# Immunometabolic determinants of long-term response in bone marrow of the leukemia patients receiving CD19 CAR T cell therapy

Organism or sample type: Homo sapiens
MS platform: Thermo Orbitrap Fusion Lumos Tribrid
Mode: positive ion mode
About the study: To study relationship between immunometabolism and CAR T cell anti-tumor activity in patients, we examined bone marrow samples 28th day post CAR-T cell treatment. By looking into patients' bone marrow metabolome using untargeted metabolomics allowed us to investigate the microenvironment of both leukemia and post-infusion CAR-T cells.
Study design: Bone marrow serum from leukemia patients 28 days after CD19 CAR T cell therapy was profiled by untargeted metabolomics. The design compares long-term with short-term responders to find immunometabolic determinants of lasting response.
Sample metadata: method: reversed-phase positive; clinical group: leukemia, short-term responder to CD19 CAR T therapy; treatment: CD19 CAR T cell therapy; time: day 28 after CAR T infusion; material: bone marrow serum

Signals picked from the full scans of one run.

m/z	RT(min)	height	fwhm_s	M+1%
114.9641	13.50	8.4e5	26	-
111.9683	13.51	2.3e6	10	-
159.9691	13.51	1.7e6	17	-
147.9705	13.51	1.6e6	13	-
287.8891	13.51	1.6e6	13	-
276.8967	13.51	1.2e6	17	-
299.9129	13.51	1.1e6	16	-
114.9714	13.51	1.1e6	13	-
304.8918	13.51	1.0e6	19	-
149.9561	13.51	1.0e6	22	-
139.9633	13.51	1.0e6	15	-
127.9668	13.51	7.5e5	45	-
138.9953	13.52	1.8e6	20	-
130.0079	13.53	1.1e6	23	-
110.5217	13.53	7.4e5	17	-
126.1365	13.53	7.0e5	48	-
100.5099	13.57	3.4e6	3	-
111.9844	13.61	2.9e6	19	-
100.5099	13.61	2.9e6	15	-
115.9640	13.61	2.0e6	25	-
143.0396	13.63	1.4e6	40	-
254.9155	13.63	8.1e5	20	14
184.9610	13.64	8.0e5	50	-
204.9668	13.66	7.3e5	47	-
283.9113	13.67	9.7e5	19	-
114.9714	13.70	1.0e6	3	-
126.9719	13.72	2.0e6	31	-
259.8945	13.72	7.6e5	21	-
172.9564	13.78	2.1e6	4	-
112.0184	13.78	1.1e6	2	-
241.8840	13.83	4.3e6	20	-
353.8330	13.83	2.4e6	6	-
286.8817	13.83	1.5e6	11	12
253.9078	13.83	1.2e6	11	13
354.8407	13.83	1.1e6	6	22
284.9108	13.83	1.0e6	19	-
266.9381	13.83	9.8e5	16	12
256.8917	13.83	8.8e5	13	-
285.9091	13.83	7.7e5	19	-
225.9117	13.83	7.6e5	17	-
429.7342	13.83	7.6e5	6	36
280.9155	13.83	7.3e5	21	-
331.8851	13.84	8.5e5	16	-
176.9720	13.89	1.9e6	56	-
111.9683	13.89	1.1e6	3	-
111.9683	13.92	1.0e6	4	-
158.0029	13.93	2.8e6	45	-
156.9661	13.93	2.7e6	56	-
200.9721	13.93	1.5e6	92	-
112.0179	13.93	1.1e6	8	-
159.9617	13.93	8.7e5	55	-
199.9879	13.93	3.1e6	54	-
125.9862	13.93	1.6e6	15	-
130.0079	13.93	1.1e6	18	-
171.9930	13.94	3.4e6	57	-
111.9844	13.94	2.7e6	21	3
112.0179	13.95	8.7e5	6	-
110.0200	13.96	1.2e6	3	-
130.9664	13.98	5.4e6	71	-
114.9714	13.98	1.7e6	17	-
148.9770	13.98	1.1e6	39	-
126.9554	13.98	7.0e5	53	-
162.0019	13.98	7.0e5	59	-
159.9647	13.99	1.2e6	56	-
236.9388	14.01	2.0e6	90	-
164.9940	14.01	1.6e6	64	-
303.8840	14.02	1.6e6	28	-
275.8888	14.02	7.2e5	29	-
110.0200	14.03	1.0e6	6	-
161.0028	14.07	6.9e5	59	-
111.0202	14.09	1.5e6	19	-
125.9862	14.09	1.4e6	3	-
140.9820	14.09	9.0e5	7	-
130.0079	14.11	1.2e6	7	-
126.1364	14.16	7.0e5	6	-
140.9820	14.17	1.0e6	5	-
153.9979	14.21	1.6e6	66	4
143.0395	14.21	1.3e6	5	4
130.0079	14.21	1.2e6	4	-
115.9640	14.21	1.0e6	28	-
188.9978	14.21	7.3e5	68	-
126.1364	14.24	7.2e5	5	-
140.9820	14.25	1.1e6	5	-
148.9770	14.26	7.5e5	41	-
143.0395	14.27	1.2e6	4	-
130.0079	14.28	1.1e6	2	-
271.8731	14.29	6.9e5	60	12
125.9862	14.30	1.6e6	7	-
114.9714	14.30	1.3e6	8	-
189.9969	14.32	6.9e5	68	-
130.0079	14.33	1.2e6	4	-
138.9860	14.35	1.6e6	25	-
139.9875	14.36	1.3e6	3	6
125.9862	14.43	1.7e6	7	-
130.0079	14.43	1.3e6	3	-
114.9714	14.43	1.3e6	15	-
139.9874	14.43	1.2e6	6	6
143.0395	14.43	1.1e6	6	-
140.9820	14.51	1.6e6	17	-
125.9862	14.52	1.7e6	7	-
130.0079	14.52	1.3e6	10	-
149.9665	14.52	1.2e6	64	-
139.9874	14.52	1.2e6	7	6
111.9844	14.56	8.7e5	19	-
181.9928	14.61	6.9e5	62	-
139.9873	14.64	1.0e6	7	-
130.0079	14.65	1.1e6	5	-
114.9714	14.68	1.1e6	17	-
140.9820	14.69	1.8e6	11	-
115.9640	14.69	7.0e5	6	-
126.1365	14.76	7.4e5	8	-
158.0029	14.79	2.7e6	52	-
140.9820	14.79	2.0e6	10	9
130.0079	14.79	1.2e6	12	6
167.9771	14.80	4.0e6	60	-
138.9860	14.80	2.2e6	31	-
217.9596	14.80	9.9e5	34	-
115.9640	14.80	7.5e5	7	-
141.9783	14.81	2.6e6	44	-
235.1807	14.87	3.1e6	74	-
125.9862	14.87	1.8e6	16	-
126.1364	14.87	7.3e5	4	-
116.9661	14.88	9.7e5	21	-
195.1227	14.90	1.9e6	67	-
126.1364	14.90	1.2e6	4	-
